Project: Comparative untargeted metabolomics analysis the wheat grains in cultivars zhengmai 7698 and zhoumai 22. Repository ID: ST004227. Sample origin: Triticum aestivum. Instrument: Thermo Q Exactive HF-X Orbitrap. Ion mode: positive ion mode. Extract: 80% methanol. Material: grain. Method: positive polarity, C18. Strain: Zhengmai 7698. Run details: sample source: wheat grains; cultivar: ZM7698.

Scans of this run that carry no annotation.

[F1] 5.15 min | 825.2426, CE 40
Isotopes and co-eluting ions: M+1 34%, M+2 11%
825.2406 (100), 541.1504 (6), 523.1450 (5), 379.0947 (3), 317.0983 (6), 300.9761 (11), 213.8055 (32), 213.7794 (14), 203.0528 (7), 185.0425 (6), 177.0550 (5)

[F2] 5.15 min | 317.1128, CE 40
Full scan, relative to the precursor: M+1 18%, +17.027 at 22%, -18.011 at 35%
317.1169 (100), 300.9617 (3), 299.1025 (16), 273.1237 (3), 272.1112 (5), 271.1079 (73), 257.0941 (6), 243.1129 (32), 229.0974 (9), 227.0820 (4), 226.0862 (4), 215.7552 (6), 215.1178 (16), 201.1022 (6), 200.0950 (5), 198.0916 (9), 187.1233 (5), 184.0761 (3), 175.0869 (5), 144.0809 (3), 86.0967 (4), 84.0450 (3)

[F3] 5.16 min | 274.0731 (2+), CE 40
300.9732 (4), 279.0394 (4), 274.0707 (100), 266.5585 (4), 261.0290 (10), 260.0951 (4), 259.0659 (7), 258.5623 (6), 256.1298 (11), 251.0492 (9), 243.0841 (6), 237.0285 (5), 219.0184 (8), 217.7587 (4), 217.7324 (13), 217.1049 (5), 214.1050 (6), 202.0501 (5), 187.0870 (7), 185.0810 (17), 170.0582 (6), 167.0710 (7), 158.9969 (10), 153.0548 (5), 148.0473 (19), 147.0441 (26), 129.1134 (9), 128.9861 (6), 127.0977 (10), 112.0870 (9), 110.9753 (9), 110.0711 (6), 98.9758 (18), 97.0285 (9), 85.0289 (6), 69.0341 (5)

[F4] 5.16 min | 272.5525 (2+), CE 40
279.0398 (12), 261.0284 (12), 256.1094 (9), 255.1242 (43), 242.5428 (5), 239.0820 (11), 237.0279 (9), 219.0181 (19), 216.3315 (15), 213.1028 (29), 201.0071 (7), 197.0719 (7), 191.0392 (33), 182.0337 (39), 177.0075 (6), 173.0293 (6), 170.9972 (7), 164.0344 (31), 158.9967 (13), 147.0441 (100), 136.0396 (12), 127.0981 (52), 127.0391 (6), 126.0903 (6), 120.0447 (6), 119.0495 (10), 116.0709 (6), 110.9760 (7), 110.0717 (16), 98.9758 (22), 97.0288 (7), 85.0293 (9), 84.9603 (5), 81.0341 (6), 80.0503 (7), 73.0291 (7)

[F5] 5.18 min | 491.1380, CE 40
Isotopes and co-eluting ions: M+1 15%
491.1353 (100), 461.2362 (2), 355.3359 (2), 329.0797 (2), 317.0856 (2), 287.0739 (27), 268.0818 (2), 245.0632 (10), 243.0225 (2), 227.0528 (40), 220.9797 (7), 201.0164 (2), 124.0391 (2), 106.0286 (2), 98.9755 (2), 85.0291 (2), 70.0652 (2)

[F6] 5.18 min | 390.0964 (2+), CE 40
506.0862 (5), 471.0634 (9), 368.0377 (6), 359.0354 (7), 355.1870 (6), 326.5826 (8), 317.0677 (8), 316.5699 (18), 309.5640 (5), 300.9628 (12), 275.0677 (7), 274.0603 (19), 267.0250 (13), 258.5526 (4), 258.0510 (5), 258.0238 (5), 252.5402 (8), 244.1083 (4), 241.9942 (10), 213.8837 (37), 211.0721 (4), 199.0721 (6), 177.0336 (7), 130.0500 (88), 112.0398 (7), 86.0971 (5), 84.0450 (100), 76.0400 (25), 74.0066 (8), 55.0187 (6)

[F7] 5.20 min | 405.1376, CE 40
405.1395 (100), 375.2003 (44), 345.1134 (5), 343.1364 (10), 293.1586 (5), 261.0951 (5), 243.1207 (8), 177.0549 (3)

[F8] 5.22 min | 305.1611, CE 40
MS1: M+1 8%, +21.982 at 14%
305.1581 (100), 277.0273 (8), 188.0159 (4), 177.0547 (6), 145.0284 (6), 144.0808 (7), 132.0811 (4), 130.0652 (5), 112.0872 (42), 70.0657 (87)

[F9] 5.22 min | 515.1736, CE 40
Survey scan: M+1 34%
515.1736 (100), 485.1245 (1), 369.1162 (1), 347.0972 (1), 331.1006 (1), 300.9850 (1), 300.9418 (1), 206.0557 (1), 188.0718 (2), 177.0537 (1), 146.0599 (1), 137.0597 (2), 124.0394 (1), 84.0812 (1), 72.0813 (1), 70.0659 (1)

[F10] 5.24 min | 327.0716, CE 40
327.0706 (11), 151.0390 (100)

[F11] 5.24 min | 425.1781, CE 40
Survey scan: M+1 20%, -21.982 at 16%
425.1774 (100), 407.2553 (1), 389.2432 (1), 367.1364 (1), 300.9825 (1), 300.9401 (1), 249.0732 (1), 203.0531 (1), 188.0707 (1), 151.0387 (1), 72.0814 (1), 70.0656 (1)

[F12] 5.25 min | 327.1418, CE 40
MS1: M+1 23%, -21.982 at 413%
327.1411 (48), 151.0389 (100)

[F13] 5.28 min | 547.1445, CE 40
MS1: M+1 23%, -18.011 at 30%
547.1408 (80), 529.1345 (65), 511.1241 (84), 499.1232 (52), 493.1130 (23), 481.1141 (48), 469.1134 (55), 457.1126 (22), 451.1021 (37), 433.0922 (35), 427.1031 (74), 415.1329 (19), 415.0860 (16), 409.0918 (50), 403.0804 (27), 397.0913 (26), 391.0813 (43), 379.0814 (96), 375.0874 (23), 363.0864 (24), 361.0698 (36), 351.0865 (33), 349.0706 (79), 347.0909 (18), 337.0706 (34), 335.0922 (27), 333.0759 (34), 325.0711 (57), 322.0824 (16), 321.0760 (76), 309.0758 (17), 308.0681 (20), 307.0601 (53), 295.0604 (100), 203.0341 (26), 121.0288 (39)

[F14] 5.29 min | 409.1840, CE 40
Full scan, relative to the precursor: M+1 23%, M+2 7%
409.1834 (100), 392.0865 (1), 391.0814 (10), 381.1061 (6), 363.0897 (7), 349.0716 (2), 345.0804 (1), 337.0711 (2), 335.0931 (4), 325.0708 (9), 321.0743 (3), 320.0912 (2), 309.0766 (1), 307.0617 (3), 300.9488 (1), 297.0753 (2), 295.0601 (5), 294.0525 (1), 237.0290 (2), 229.1211 (3), 219.0181 (2), 214.9977 (2), 214.9714 (4), 205.0974 (5), 203.0529 (29), 189.0191 (1), 188.0707 (10), 158.9964 (3), 146.0602 (5), 144.0812 (1), 121.0288 (4), 116.9860 (1), 98.9758 (6), 70.0660 (1)

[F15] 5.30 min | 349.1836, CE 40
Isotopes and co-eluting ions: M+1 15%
349.1826 (100), 321.0763 (1), 303.1322 (1), 300.9765 (1), 203.0342 (1), 187.0398 (1), 185.0424 (1), 175.0395 (1), 147.0441 (1), 124.0393 (1), 70.0658 (1)

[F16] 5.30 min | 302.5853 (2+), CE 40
282.0335 (40), 272.5458 (27), 272.0441 (94), 266.0432 (41), 265.0534 (26), 258.0619 (49), 257.0394 (82), 251.0695 (68), 249.0559 (43), 247.0419 (36), 236.0330 (23), 233.0814 (39), 227.0277 (30), 221.0280 (40), 220.1688 (20), 219.0471 (29), 217.0819 (29), 216.0773 (49), 216.0067 (23), 215.0707 (35), 214.0540 (26), 206.0937 (21), 206.0230 (29), 196.0354 (38), 177.0546 (66), 164.1066 (22), 155.0161 (80), 145.0276 (36), 130.0498 (55), 127.0975 (27), 124.0515 (33), 122.0269 (58), 98.9759 (47), 84.0450 (100), 70.0657 (45), 56.9653 (25)

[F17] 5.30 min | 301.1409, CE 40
283.1092 (100), 272.0436 (48), 266.0432 (18), 259.1064 (22), 258.0518 (19), 257.0393 (30), 241.0869 (26), 206.0235 (17), 181.0495 (27), 171.0560 (66), 98.9753 (18), 56.9654 (21)

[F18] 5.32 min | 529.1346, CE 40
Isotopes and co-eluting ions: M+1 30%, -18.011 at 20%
529.1271 (65), 511.1231 (100), 493.1129 (29), 481.1128 (19), 475.1032 (14), 445.0909 (12), 433.0923 (21), 427.1026 (38), 421.0920 (9), 415.0816 (15), 409.0918 (37), 403.0820 (10), 397.0935 (13), 391.0811 (44), 387.0852 (10), 379.0813 (34), 375.0878 (12), 373.0688 (12), 363.0870 (17), 361.0703 (30), 349.0703 (42), 347.0915 (10), 345.0757 (16), 337.0704 (15), 335.0914 (20), 333.0759 (27), 325.0706 (19), 321.0755 (38), 309.0754 (14), 307.0603 (36), 295.0602 (65), 215.0345 (8), 203.0341 (14), 188.0710 (8), 121.0285 (25), 119.0490 (8)

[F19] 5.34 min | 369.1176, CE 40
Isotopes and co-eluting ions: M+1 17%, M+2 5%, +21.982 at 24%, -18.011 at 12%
351.1081 (15), 208.0686 (4), 207.0653 (100), 175.0391 (48), 147.0441 (24), 119.0493 (23), 104.9926 (6), 91.0548 (11), 81.0341 (6)

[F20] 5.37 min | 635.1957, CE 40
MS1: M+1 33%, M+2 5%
635.1933 (100), 617.1803 (2), 479.7986 (1), 474.1343 (1), 468.3127 (1), 300.9815 (2), 300.9464 (2), 215.0549 (10), 215.0299 (2), 205.0474 (2), 181.0506 (1), 174.9879 (1), 159.8734 (1), 154.9645 (1), 152.1882 (1), 112.8864 (1), 70.0655 (1), 68.9111 (1)

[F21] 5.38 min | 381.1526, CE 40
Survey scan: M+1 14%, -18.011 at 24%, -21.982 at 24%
381.1504 (100), 363.1781 (1), 300.9596 (1), 219.0648 (1), 214.2672 (5), 177.0546 (1)

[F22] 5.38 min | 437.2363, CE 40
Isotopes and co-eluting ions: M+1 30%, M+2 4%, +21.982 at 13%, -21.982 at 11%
437.2362 (100), 303.0740 (1), 261.0740 (1), 248.0016 (1), 217.1922 (1), 217.1659 (1), 204.1028 (1), 181.0509 (1), 159.0335 (1), 147.0441 (2), 124.0396 (1), 119.0498 (1)

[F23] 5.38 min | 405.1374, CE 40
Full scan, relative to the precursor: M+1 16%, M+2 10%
405.1354 (100), 375.0735 (5), 300.9541 (3), 244.0584 (60), 229.1053 (4), 213.8914 (12), 207.0660 (6), 198.0530 (10), 177.0542 (3), 175.0388 (4), 167.0705 (3), 147.0439 (3), 121.0284 (3), 119.0497 (4), 91.0545 (3)

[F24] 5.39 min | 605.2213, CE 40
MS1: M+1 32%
605.2188 (100), 587.1781 (1), 417.1183 (1), 372.0884 (1), 300.9703 (2), 284.8239 (1), 250.0701 (1), 207.0649 (1), 189.0538 (1), 183.8634 (1), 147.0755 (1), 124.0385 (1), 70.0656 (1)

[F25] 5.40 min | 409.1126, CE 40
409.1139 (100), 203.0531 (13)

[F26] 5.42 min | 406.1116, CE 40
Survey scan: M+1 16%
406.1090 (100), 375.1010 (2), 300.9593 (4), 259.1107 (5), 245.0594 (2), 244.1051 (12), 244.0583 (44), 213.9314 (12), 198.0527 (8), 177.0546 (2), 145.0282 (2), 121.0283 (5)

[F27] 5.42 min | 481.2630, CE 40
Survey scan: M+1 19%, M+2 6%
481.2631 (100), 463.1050 (1), 422.1647 (1), 404.1095 (1), 392.1154 (1), 361.0688 (1), 349.0750 (1), 323.0912 (2), 321.0771 (1), 300.9698 (2), 298.1084 (1), 291.0670 (1), 256.0607 (5), 226.0519 (1), 201.0545 (4), 177.0551 (1), 173.0427 (1), 145.0285 (1), 137.0601 (1), 121.0283 (1), 70.0658 (2)

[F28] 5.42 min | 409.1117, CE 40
409.1135 (100), 216.1490 (21)

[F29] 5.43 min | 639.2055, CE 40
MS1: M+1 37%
639.2051 (100), 609.1923 (2), 595.2133 (6), 493.1320 (7), 445.1512 (4), 444.1369 (7), 442.1212 (3), 429.1133 (3), 415.1347 (3), 331.0817 (28), 315.0496 (6), 300.9652 (4), 291.0843 (4), 218.0777 (15), 206.0513 (3), 205.0475 (49), 177.0531 (2), 176.0436 (2), 175.0383 (4), 124.0389 (3), 71.0239 (3), 71.0197 (3)

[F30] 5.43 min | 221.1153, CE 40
176.0707 (5), 161.0599 (10), 160.0758 (8), 148.0758 (7), 74.0608 (4), 58.0659 (100)

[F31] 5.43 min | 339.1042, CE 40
339.1023 (100), 321.0963 (6), 177.0546 (49), 165.0131 (3), 149.0597 (3), 145.0284 (20), 117.0337 (6), 116.9925 (2), 104.9927 (20), 81.0342 (3), 62.9825 (3)

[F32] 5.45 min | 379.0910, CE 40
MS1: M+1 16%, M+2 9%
379.0905 (48), 369.1066 (9), 365.1130 (4), 351.0957 (52), 333.0851 (8), 291.0748 (4), 273.0638 (9), 249.0662 (5), 234.9905 (7), 231.0542 (23), 219.0179 (13), 213.0437 (12), 189.0435 (15), 181.0497 (4), 177.0071 (27), 171.0327 (11), 158.9966 (65), 116.9861 (21), 98.9758 (100), 56.9655 (5)

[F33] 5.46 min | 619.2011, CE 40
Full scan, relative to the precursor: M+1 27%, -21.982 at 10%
619.1975 (100), 604.1617 (1), 550.3979 (1), 457.1405 (1), 439.1345 (2), 410.4288 (1), 300.9685 (2), 233.0779 (1), 207.0656 (1), 203.0527 (3), 193.1769 (1), 181.0493 (3), 176.0446 (1), 173.0591 (2), 167.0703 (10), 162.8493 (1), 142.8532 (1), 124.0387 (4), 106.0289 (1), 85.0285 (1), 75.9315 (1)

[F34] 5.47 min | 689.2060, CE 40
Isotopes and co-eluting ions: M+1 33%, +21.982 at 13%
689.2040 (100), 645.2162 (18), 603.2014 (3), 441.1527 (5), 440.1422 (5), 300.9550 (2), 283.1814 (1), 281.7458 (1), 271.0421 (3), 268.0793 (1), 207.0677 (1), 177.0547 (2), 124.0390 (2), 54.9164 (1)

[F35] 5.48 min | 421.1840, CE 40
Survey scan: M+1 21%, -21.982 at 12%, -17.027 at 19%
421.1876 (100), 404.1769 (1), 403.1727 (18), 403.1109 (1), 385.1631 (4), 376.0477 (1), 375.1126 (1), 329.1089 (3), 287.0979 (3), 277.0708 (2), 235.0602 (2), 234.9915 (2), 219.0660 (1), 151.0390 (1)

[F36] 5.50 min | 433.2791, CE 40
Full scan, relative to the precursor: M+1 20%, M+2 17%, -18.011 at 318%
433.2765 (100), 415.2582 (1), 317.1727 (1), 313.0712 (1), 283.0610 (1), 271.0589 (1), 219.1560 (1), 185.0818 (1), 181.0499 (1), 127.0390 (1)

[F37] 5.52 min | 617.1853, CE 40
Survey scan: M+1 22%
617.1827 (100), 599.1348 (1), 403.1120 (1), 317.6633 (1), 300.9567 (3), 181.0503 (1), 177.0549 (1), 119.0494 (1), 109.0292 (1), 106.0291 (1), 58.0321 (1)

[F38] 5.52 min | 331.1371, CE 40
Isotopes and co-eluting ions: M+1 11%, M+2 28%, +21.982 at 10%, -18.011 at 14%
331.1339 (100), 316.0910 (7), 316.0543 (5), 315.0502 (30), 313.1159 (3), 313.0332 (2), 303.1333 (2), 301.0358 (2), 300.9461 (2), 299.0909 (3), 287.0568 (5), 285.0736 (2), 271.0970 (5), 270.0848 (3), 270.0520 (9), 258.0526 (3), 256.0727 (2), 255.0620 (2), 243.1108 (3), 242.0584 (2), 241.0490 (2), 238.0627 (2), 213.0550 (2), 211.0755 (3), 210.0672 (2), 209.0572 (3), 208.0534 (2), 203.0529 (12), 185.0429 (2), 183.0811 (2), 182.0722 (2), 181.0650 (3), 169.0839 (9), 165.0704 (2), 151.0389 (2), 137.0598 (2)

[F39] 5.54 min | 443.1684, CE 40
443.1648 (100), 429.1175 (4), 425.2681 (3), 425.2135 (5), 425.1526 (4), 412.1494 (4), 411.2385 (5), 411.1000 (5), 407.2537 (3), 407.1471 (4), 397.1227 (5), 381.2255 (3), 300.9844 (4), 300.9442 (4), 294.0880 (4), 248.0660 (5), 246.0516 (3), 234.9908 (4), 225.1102 (3), 207.0665 (4), 206.0563 (4), 203.0526 (4), 191.0387 (3), 181.0513 (3), 177.0545 (5), 175.0392 (4), 167.0718 (3), 151.0395 (7), 147.0443 (4), 124.0397 (4), 107.0497 (3), 98.9757 (4), 91.0549 (4), 85.0291 (3), 70.0658 (6), 62.9825 (3)

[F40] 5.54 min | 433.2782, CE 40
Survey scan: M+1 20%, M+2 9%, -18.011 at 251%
433.2769 (100), 415.2581 (1), 271.0602 (2), 181.0499 (1)
